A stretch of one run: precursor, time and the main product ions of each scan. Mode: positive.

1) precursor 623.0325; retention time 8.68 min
strong (>30%): 623.0315 540.0034
medium (5-30%): 558.0140 477.9857 475.9896 455.9827 415.9673 413.9698 393.9618 331.9429

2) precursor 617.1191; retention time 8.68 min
strong (>30%): 617.1187 540.0042
medium (5-30%): 558.0145 477.9866 475.9906 413.9693 393.9616 357.0603 301.0464 299.0498

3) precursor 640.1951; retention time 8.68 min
strong (>30%): 355.0580 299.0498 285.7996 284.7972 237.0636 225.0256
medium (5-30%): 500.4748 223.0459 162.8860 107.9345

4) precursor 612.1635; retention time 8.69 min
strong (>30%): 356.0606 355.0609 301.0484 300.0479 299.0502 284.9980 281.0375 225.0256 223.0449
medium (5-30%): 357.0573

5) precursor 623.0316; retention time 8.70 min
strong (>30%): 623.0311 540.0035 477.9843
medium (5-30%): 558.0138 475.9897 455.9814 415.9656 413.9688 393.9621 331.9426

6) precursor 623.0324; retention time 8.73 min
strong (>30%): 623.0317 558.0140 540.0041 477.9851
medium (5-30%): 475.9894 455.9831 415.9657 413.9704 393.9631 331.9434

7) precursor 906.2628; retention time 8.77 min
strong (>30%): 429.0840 359.0202 356.0627 355.0608 299.0490 283.0050 239.0801
medium (5-30%): 430.0834 240.0785 221.0665

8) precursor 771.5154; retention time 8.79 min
strong (>30%): 194.9825
medium (5-30%): 771.5193 769.1400 768.1410 578.5151 577.5192 339.2788 176.9691
weak (<5%): 603.5367 284.7984

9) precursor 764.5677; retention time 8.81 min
strong (>30%): 764.5656
medium (5-30%): 198.9526 184.0509
weak (<5%): 621.4547 578.5146 577.5184 286.7970 284.8007 194.9830 184.8680

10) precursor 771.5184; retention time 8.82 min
strong (>30%): 194.9823
medium (5-30%): 771.5211 769.4943 769.1353 768.1381 603.5355 578.5167 577.5208
weak (<5%): 604.5350 355.0639

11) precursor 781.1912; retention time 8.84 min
strong (>30%): 781.1909
medium (5-30%): 779.4844 357.0576 356.0633 355.0602 299.0531 198.9543 184.0516
weak (<5%): 373.0936 284.9959

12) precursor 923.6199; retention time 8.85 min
strong (>30%): 311.0385 213.0549
medium (5-30%): 921.5801 783.1902 782.1967 781.1870 635.5547
weak (<5%): 120.9372

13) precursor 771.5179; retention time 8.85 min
strong (>30%): 355.0614 194.9833
medium (5-30%): 771.5169 769.1378 768.1432 577.5224 429.0828 371.0921 359.0203 299.0496

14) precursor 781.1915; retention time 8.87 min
strong (>30%): 781.1910
medium (5-30%): 357.0584 356.0605 355.0593 299.0494
weak (<5%): 779.4918 373.0919 361.0178 359.0182 301.0480

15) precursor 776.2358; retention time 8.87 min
strong (>30%): 371.0920 359.0187 356.0621 355.0617 299.0483
medium (5-30%): 603.5329 357.0584 284.9978 223.0448 194.9828

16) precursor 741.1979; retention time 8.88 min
strong (>30%): 359.0179 300.0515 299.0508 262.2365
medium (5-30%): 544.5075 281.0384 263.2417 225.0252 194.9817 167.0334

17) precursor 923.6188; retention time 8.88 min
strong (>30%): 311.0385 213.0551
medium (5-30%): 921.5715 214.0577

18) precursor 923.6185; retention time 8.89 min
strong (>30%): 213.0547
medium (5-30%): 921.5754 635.5504 311.0381 214.0573

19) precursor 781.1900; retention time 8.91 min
strong (>30%): 781.1888 779.4816
medium (5-30%): 357.0577 356.0604 355.0603 299.0469 284.8013 198.9541 194.9837 184.0537

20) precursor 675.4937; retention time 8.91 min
strong (>30%): 675.4962
medium (5-30%): 673.4681 672.6414 633.3436 589.4686 588.4549 435.2745 284.8002 280.2485 142.9151

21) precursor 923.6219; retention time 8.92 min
strong (>30%): 311.0382 213.0545
medium (5-30%): 921.5778 635.5510 214.0577 120.9362

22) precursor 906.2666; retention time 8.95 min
strong (>30%): 429.0843 359.0195 356.0613 355.0599 299.0486 283.0052 239.0793 221.0656
medium (5-30%): 430.0806 225.0245

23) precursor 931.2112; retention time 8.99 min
strong (>30%): 931.2102
medium (5-30%): 355.0603 299.0496
weak (<5%): 793.4963 768.4767 360.0236 357.0613 356.0595 286.9754 281.0377

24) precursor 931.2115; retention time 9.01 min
strong (>30%): 931.2114
medium (5-30%): 793.4978 358.0664 355.0629
weak (<5%): 929.6242 794.4830 359.0185 299.0495 286.9764 268.9659

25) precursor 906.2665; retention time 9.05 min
strong (>30%): 430.0821 429.0838 359.0210 356.0595 355.0598 299.0457 283.0066 239.0784
medium (5-30%): 341.0088 225.0254

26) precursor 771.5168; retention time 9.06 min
strong (>30%): 194.9827
medium (5-30%): 771.5161 603.5375 577.5188
weak (<5%): 597.4911 578.5255 355.0554

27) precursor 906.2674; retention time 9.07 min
strong (>30%): 430.0856 429.0826 359.0196 355.0616 299.0495 239.0790
medium (5-30%): 360.0232 357.0596 356.0629 221.0684

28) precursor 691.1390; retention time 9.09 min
strong (>30%): 691.1395
medium (5-30%): 356.0590 223.0452
weak (<5%): 689.5030 357.0586 355.0585 301.0465 299.0495 225.0423 224.0469

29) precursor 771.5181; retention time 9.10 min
strong (>30%): 194.9833
medium (5-30%): 771.5167 769.5063 599.5053 597.4861 578.5159 577.5226 284.8020
weak (<5%): 769.5632 768.4826

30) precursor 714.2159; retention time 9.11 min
strong (>30%): 356.0587 355.0610 299.0496
medium (5-30%): 429.0819 373.0836 372.0961 371.0916 357.0604 225.0250 223.0464

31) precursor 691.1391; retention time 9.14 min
strong (>30%): 691.1391
medium (5-30%): 357.0595 223.0461
weak (<5%): 356.0609 355.0599 301.0473 300.0493 299.0492 283.0357 225.0279

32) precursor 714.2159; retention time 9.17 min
strong (>30%): 429.0843 359.0175 356.0624 355.0596 299.0494 284.9961 237.0620
medium (5-30%): 371.0890 357.0583 223.0440

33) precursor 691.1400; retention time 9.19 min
strong (>30%): 691.1392
medium (5-30%): 689.5070 357.0580 356.0622 301.0461 300.0513 299.0486 224.0481 223.0445 190.8814

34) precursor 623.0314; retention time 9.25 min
strong (>30%): 623.0315 540.0038 477.9850
medium (5-30%): 558.0146 541.0058 475.9912 455.9811 415.9664 413.9699 393.9642

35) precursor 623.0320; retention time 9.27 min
strong (>30%): 623.0320 558.0143 540.0041 477.9851
medium (5-30%): 541.0060 475.9892 455.9811 415.9660 413.9725 393.9621

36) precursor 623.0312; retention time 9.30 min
strong (>30%): 623.0313 540.0033
medium (5-30%): 558.0152 477.9854 475.9914 455.9828 415.9680 413.9703 393.9638 331.9434

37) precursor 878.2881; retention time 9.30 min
strong (>30%): 543.1169 542.1154 541.1182 467.0947 359.0447
medium (5-30%): 468.0948 433.0683 371.0929 360.0484 355.0587

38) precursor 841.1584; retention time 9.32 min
strong (>30%): 841.1578
medium (5-30%): 839.2700 839.2217 149.0167
weak (<5%): 838.2553 838.1772 780.5048 771.4919 549.0264 299.0421

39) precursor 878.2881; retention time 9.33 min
strong (>30%): 543.1131 542.1167 541.1182 467.0944 359.0486
medium (5-30%): 469.0973 433.0716 356.0599 355.0580 299.0482

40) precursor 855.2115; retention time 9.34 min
strong (>30%): 855.2104 355.0588
medium (5-30%): 373.0901 372.0983 359.0136 357.0587 356.0638 301.0451 300.0507 299.0497

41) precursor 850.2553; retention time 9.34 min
strong (>30%): 371.0924 359.0189 356.0615 355.0610 299.0507
medium (5-30%): 429.0803 372.0980 357.0563 284.9936 281.0364

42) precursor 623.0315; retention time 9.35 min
strong (>30%): 623.0320 540.0042
medium (5-30%): 558.0148 541.0055 477.9852 475.9896 455.9829 415.9666 413.9697 393.9624

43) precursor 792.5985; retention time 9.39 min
strong (>30%): 792.6011
medium (5-30%): 577.5253 198.9540 194.9830
weak (<5%): 723.4850 626.5097 622.4547 603.5438 558.4806 149.0178

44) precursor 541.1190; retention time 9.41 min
strong (>30%): 541.1190
medium (5-30%): 301.0515 299.0470 283.0369
weak (<5%): 346.9668 302.0486 300.0490 282.2614 167.0322 149.0205

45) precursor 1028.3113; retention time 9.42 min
strong (>30%): 237.0620
medium (5-30%): 541.1214 356.0585 355.0600 311.0859 239.0578 238.0633 223.0449
weak (<5%): 429.0843 371.0942

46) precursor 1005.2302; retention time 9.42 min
strong (>30%): 1005.2302
medium (5-30%): 357.0580 356.0571 355.0590
weak (<5%): 429.0778 373.0891 371.0952 360.0184 224.0459 223.0432

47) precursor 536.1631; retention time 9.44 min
strong (>30%): 299.0490 281.0377
medium (5-30%): 415.0294 344.9671 301.0471 300.0496 282.0381 167.0321 149.0196 147.0398

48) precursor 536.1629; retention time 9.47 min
strong (>30%): 299.0493 281.0373
medium (5-30%): 415.0318 344.9651 301.0479 300.0501 282.2652 239.0769 167.0312 149.0194

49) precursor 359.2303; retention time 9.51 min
strong (>30%): 359.2300
medium (5-30%): 184.8655

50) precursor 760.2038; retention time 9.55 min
strong (>30%): 371.0919 356.0609 355.0616 299.0497 223.0460
medium (5-30%): 429.0847 359.0186 284.9974 281.0371 225.0249

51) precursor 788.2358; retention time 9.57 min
strong (>30%): 371.0928 355.0600 299.0480
medium (5-30%): 788.2448 429.0794 372.0927 357.0592 356.0630 223.0456 198.9536

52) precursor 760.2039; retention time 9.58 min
strong (>30%): 371.0923 356.0615 355.0605 299.0489 223.0459
medium (5-30%): 429.0838 359.0198 357.0581 284.9968 225.0258

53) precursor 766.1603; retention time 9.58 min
strong (>30%): 766.1589
medium (5-30%): 358.0580 357.0587 356.0597 355.0607 301.0468 300.0498 299.0501 225.0436 223.0471

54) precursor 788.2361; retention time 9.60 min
strong (>30%): 429.0818 371.0929 356.0602 355.0614 299.0479 223.0461
medium (5-30%): 430.0820 372.0920 357.0586 284.9966

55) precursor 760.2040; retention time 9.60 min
strong (>30%): 371.0923 356.0612 355.0609 299.0496 223.0458
medium (5-30%): 359.0189 357.0589 284.9958 281.0371 225.0255

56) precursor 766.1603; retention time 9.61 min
strong (>30%): 766.1602
medium (5-30%): 358.0596 357.0597 356.0604 355.0606 301.0466 299.0502 223.0464
weak (<5%): 225.0428 224.0469

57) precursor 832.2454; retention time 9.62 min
strong (>30%): 355.0597 299.0486
medium (5-30%): 429.0813 415.0279 359.0190 356.0634 300.0522 281.0389 239.0791 221.0662

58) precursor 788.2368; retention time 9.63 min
strong (>30%): 371.0911 355.0611 299.0493
medium (5-30%): 429.0826 372.0933 359.0186 357.0600 356.0592 237.0624 223.0461

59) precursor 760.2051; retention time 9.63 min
strong (>30%): 356.0612 355.0610 299.0504 223.0458
medium (5-30%): 429.0830 371.0923 359.0192 357.0570 284.9967 225.0252

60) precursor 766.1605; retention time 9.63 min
strong (>30%): 766.1610
medium (5-30%): 358.0584 357.0599 356.0602 355.0603 301.0475 299.0510 223.0462
weak (<5%): 225.0412 194.9824

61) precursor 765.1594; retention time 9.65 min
strong (>30%): 765.1611
medium (5-30%): 373.0934 357.0586 356.0625 355.0612 301.0454 299.0497 284.9966 223.0457
weak (<5%): 300.0503

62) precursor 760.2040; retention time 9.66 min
strong (>30%): 371.0929 356.0622 355.0615 299.0498 223.0464
medium (5-30%): 372.0937 357.0587 284.9956 281.0381 225.0260

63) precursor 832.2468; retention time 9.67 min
strong (>30%): 356.0617 355.0609 299.0502 239.0786
medium (5-30%): 415.0295 359.0203 357.0613 281.0387 221.0669 167.0316

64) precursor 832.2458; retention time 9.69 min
strong (>30%): 356.0609 355.0605 299.0488 239.0795
medium (5-30%): 415.0312 359.0191 357.0584 300.0497 281.0370 149.0197

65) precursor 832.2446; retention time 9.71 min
strong (>30%): 356.0617 355.0606 299.0503 239.0784
medium (5-30%): 415.0305 359.0203 357.0586 281.0377 221.0665 167.0326

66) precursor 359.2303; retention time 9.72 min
strong (>30%): 359.2304
medium (5-30%): 190.8799 177.0662

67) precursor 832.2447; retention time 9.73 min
strong (>30%): 356.0616 355.0602 299.0492 239.0776
medium (5-30%): 415.0300 359.0201 357.0591 281.0383 221.0659 167.0323

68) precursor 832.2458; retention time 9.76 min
strong (>30%): 356.0620 355.0604 299.0489 239.0783
medium (5-30%): 415.0305 359.0205 357.0578 300.0504 225.0249 221.0661

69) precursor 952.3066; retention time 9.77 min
strong (>30%): 543.1167 542.1187 541.1191 433.0696
medium (5-30%): 615.1432 544.1105 507.0896 468.1000 467.0969 434.0731

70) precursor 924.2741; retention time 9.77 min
strong (>30%): 429.0830 371.0916 359.0196 356.0618 355.0602
medium (5-30%): 372.0938 357.0592 299.0494 223.0455 213.0540

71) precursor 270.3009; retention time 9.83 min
strong (>30%): 270.3000 186.1989
medium (5-30%): 227.2378 226.2344
weak (<5%): 139.0599

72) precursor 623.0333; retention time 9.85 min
strong (>30%): 623.0320 540.0042
medium (5-30%): 621.4462 558.0160 541.0046 477.9870 475.9859 455.9841 415.9645 351.9505

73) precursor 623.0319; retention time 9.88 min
strong (>30%): 623.0327 558.0153 540.0037 477.9834
medium (5-30%): 541.0107 475.9868 455.9829 415.9622 413.9704 393.9624

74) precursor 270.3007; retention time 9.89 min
strong (>30%): 270.3005 186.2025
medium (5-30%): 226.2323 114.1004

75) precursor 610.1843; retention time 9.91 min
strong (>30%): 356.0617 355.0610 299.0485 284.9949 239.0787
medium (5-30%): 418.9882 357.0579 266.9840 221.0665 149.0204

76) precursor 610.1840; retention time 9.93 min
strong (>30%): 356.0609 355.0603 299.0493 284.9963 239.0784
medium (5-30%): 357.0590 281.0368 221.0659 167.0322 149.0198

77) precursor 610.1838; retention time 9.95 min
strong (>30%): 356.0610 355.0600 299.0490 284.9958 239.0781
medium (5-30%): 357.0577 281.0373 266.9847 221.0661 149.0195

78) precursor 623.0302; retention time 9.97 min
strong (>30%): 623.0324 558.0087 540.0021
medium (5-30%): 621.3957 477.9843 475.9869 455.9807 415.9619 413.9714 393.9649

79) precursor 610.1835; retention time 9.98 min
strong (>30%): 356.0616 355.0603 299.0493 284.9960 239.0781
medium (5-30%): 357.0578 281.0380 266.9845 221.0667 149.0196

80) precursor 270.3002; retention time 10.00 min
strong (>30%): 270.3008 186.1998
medium (5-30%): 226.2345 83.0512
weak (<5%): 268.2422 85.0676

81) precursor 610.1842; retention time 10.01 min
strong (>30%): 356.0613 355.0600 299.0487 284.9962 239.0776
medium (5-30%): 415.0273 357.0567 281.0363 266.9839 221.0667

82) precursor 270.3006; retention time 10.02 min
strong (>30%): 270.3004 186.1999
medium (5-30%): 226.2381 102.0951
weak (<5%): 204.0412 184.1842 85.0665

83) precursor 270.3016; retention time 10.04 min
strong (>30%): 270.3008 186.2015
medium (5-30%): 226.2351 187.2048 184.1830 102.0956

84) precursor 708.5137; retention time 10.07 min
strong (>30%): 664.4586 663.4541 608.3939 607.3911 552.3320 551.3262 495.2636
medium (5-30%): 553.3330 496.2668 439.1974

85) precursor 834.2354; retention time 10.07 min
strong (>30%): 371.0922 356.0613 355.0602 299.0499 223.0463
medium (5-30%): 429.0814 359.0183 357.0581 284.9957 281.0379

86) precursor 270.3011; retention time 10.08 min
strong (>30%): 270.3015 186.2009
medium (5-30%): 226.2350
weak (<5%): 268.2513 184.1844 102.0937

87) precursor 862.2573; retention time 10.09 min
strong (>30%): 862.2573 429.0846 371.0945 359.0214 356.0596 355.0613 299.0485
medium (5-30%): 859.1570 357.0575 284.9950

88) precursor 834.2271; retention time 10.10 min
strong (>30%): 371.0930 355.0614 299.0503 223.0463
medium (5-30%): 429.0842 372.0932 359.0185 357.0583 356.0613 284.9970

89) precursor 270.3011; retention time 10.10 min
strong (>30%): 270.3008 186.2007
medium (5-30%): 226.2334 184.1817
weak (<5%): 204.0411 187.2056 142.1349

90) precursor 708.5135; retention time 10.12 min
strong (>30%): 664.4581 663.4543 608.3950 607.3909 552.3303 551.3268 495.2627
medium (5-30%): 609.3986 496.2657 439.1982

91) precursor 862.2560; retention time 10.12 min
strong (>30%): 371.0922 355.0606 299.0483
medium (5-30%): 862.2595 429.0854 373.0901 372.0931 357.0587 356.0603 223.0463

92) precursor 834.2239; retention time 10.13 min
strong (>30%): 371.0927 356.0613 355.0610 299.0498 223.0456
medium (5-30%): 429.0827 359.0191 357.0590 284.9954 281.0366

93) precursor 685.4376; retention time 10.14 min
strong (>30%): 685.4375

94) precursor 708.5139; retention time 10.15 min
strong (>30%): 664.4578 663.4545 608.3943 607.3907 552.3306 551.3271 495.2627
medium (5-30%): 609.4002 496.2667 439.1979

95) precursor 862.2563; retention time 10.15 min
strong (>30%): 371.0931 355.0607
medium (5-30%): 862.2590 429.0834 372.0953 359.0200 357.0603 356.0606 299.0480 223.0461

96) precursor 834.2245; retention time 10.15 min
strong (>30%): 371.0925 356.0610 355.0602 299.0494 223.0455
medium (5-30%): 429.0822 359.0201 357.0585 284.9963 281.0379

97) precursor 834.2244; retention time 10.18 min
strong (>30%): 371.0937 356.0610 355.0601 299.0496 223.0460
medium (5-30%): 429.0820 359.0196 357.0595 297.0705 284.9965

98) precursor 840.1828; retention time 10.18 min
strong (>30%): 840.1827 357.0587
medium (5-30%): 431.0786 373.0936 358.0577 356.0610 355.0618 301.0453 300.0491 299.0461

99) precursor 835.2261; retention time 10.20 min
strong (>30%): 371.0928 356.0613 355.0607 299.0502
medium (5-30%): 429.0833 359.0205 357.0608 284.9961 281.0399 223.0451

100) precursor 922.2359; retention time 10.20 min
strong (>30%): 237.0628
medium (5-30%): 922.2431 429.0816 415.0281 355.0616 311.0874 299.0483 239.0737 238.0647 213.0569

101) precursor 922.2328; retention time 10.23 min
strong (>30%): 237.0621
medium (5-30%): 430.0862 429.0833 355.0603 311.0875 299.0497 239.0749 239.0582 238.0643 213.0556

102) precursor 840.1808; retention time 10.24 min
strong (>30%): 840.1830
medium (5-30%): 373.0958 358.0569 357.0578 356.0596 355.0626 299.0507 226.9333 225.0230 223.0454

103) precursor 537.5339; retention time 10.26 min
strong (>30%): 282.2656
medium (5-30%): 299.2933 283.2687 281.2813
weak (<5%): 300.2963

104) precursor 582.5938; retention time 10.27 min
strong (>30%): 299.2932 282.2661
medium (5-30%): 538.5365 537.5311 300.2974 283.2707 281.2811

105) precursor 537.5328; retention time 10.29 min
strong (>30%): 282.2659
medium (5-30%): 299.2935 283.2682 281.2803

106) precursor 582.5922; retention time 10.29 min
strong (>30%): 299.2953 283.2693 282.2651 281.2808
medium (5-30%): 538.5413 537.5355 300.2944

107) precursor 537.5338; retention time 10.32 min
strong (>30%): 282.2644
medium (5-30%): 299.2922 283.2682 281.2797
weak (<5%): 300.2927

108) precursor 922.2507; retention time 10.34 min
strong (>30%): 237.0618
medium (5-30%): 430.0817 429.0822 359.0149 355.0588 311.0869 299.0498 239.0747 238.0632 213.0549

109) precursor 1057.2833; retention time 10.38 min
strong (>30%): 429.0829 371.0912 359.0200 356.0594 355.0604
medium (5-30%): 445.1156 372.0947 357.0577 299.0491 223.0452

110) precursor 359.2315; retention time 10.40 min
strong (>30%): 359.2311
medium (5-30%): 158.9403

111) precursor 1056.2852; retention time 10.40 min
strong (>30%): 429.0808 371.0918 356.0585 355.0606 299.0504
medium (5-30%): 445.1121 430.0820 359.0185 357.0601 223.0471

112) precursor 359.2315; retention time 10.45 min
strong (>30%): 359.2332
medium (5-30%): 90.9441
weak (<5%): 177.0653 74.0114

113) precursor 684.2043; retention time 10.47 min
strong (>30%): 429.0803 360.0194 359.0186 355.0608 341.0098 239.0788 225.0256
medium (5-30%): 430.0872 299.0498 149.0199

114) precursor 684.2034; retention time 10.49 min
strong (>30%): 429.0806 359.0198 355.0598 341.0092 299.0492 239.0777 225.0257
medium (5-30%): 430.0831 360.0206 284.9965

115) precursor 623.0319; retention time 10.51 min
strong (>30%): 623.0299 558.0140 540.0038
medium (5-30%): 621.3987 477.9831 475.9853 455.9828 415.9692 413.9670 393.9631

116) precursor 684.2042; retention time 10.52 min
strong (>30%): 429.0837 360.0193 359.0181 355.0612 341.0081 239.0782 225.0240
medium (5-30%): 430.0836 299.0495 149.0196

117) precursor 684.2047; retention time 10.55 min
strong (>30%): 429.0824 359.0187 355.0609 341.0073 239.0784 225.0242
medium (5-30%): 360.0199 299.0478 221.0660 167.0322

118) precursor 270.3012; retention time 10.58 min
strong (>30%): 270.3017 186.2002
medium (5-30%): 227.2374 226.2364 187.1997
weak (<5%): 268.2437 230.1223 83.0507

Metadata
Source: Cyanobacteria
MS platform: maXis
Method: C18 reversed phase, ESI, maXis Q-TOF
Data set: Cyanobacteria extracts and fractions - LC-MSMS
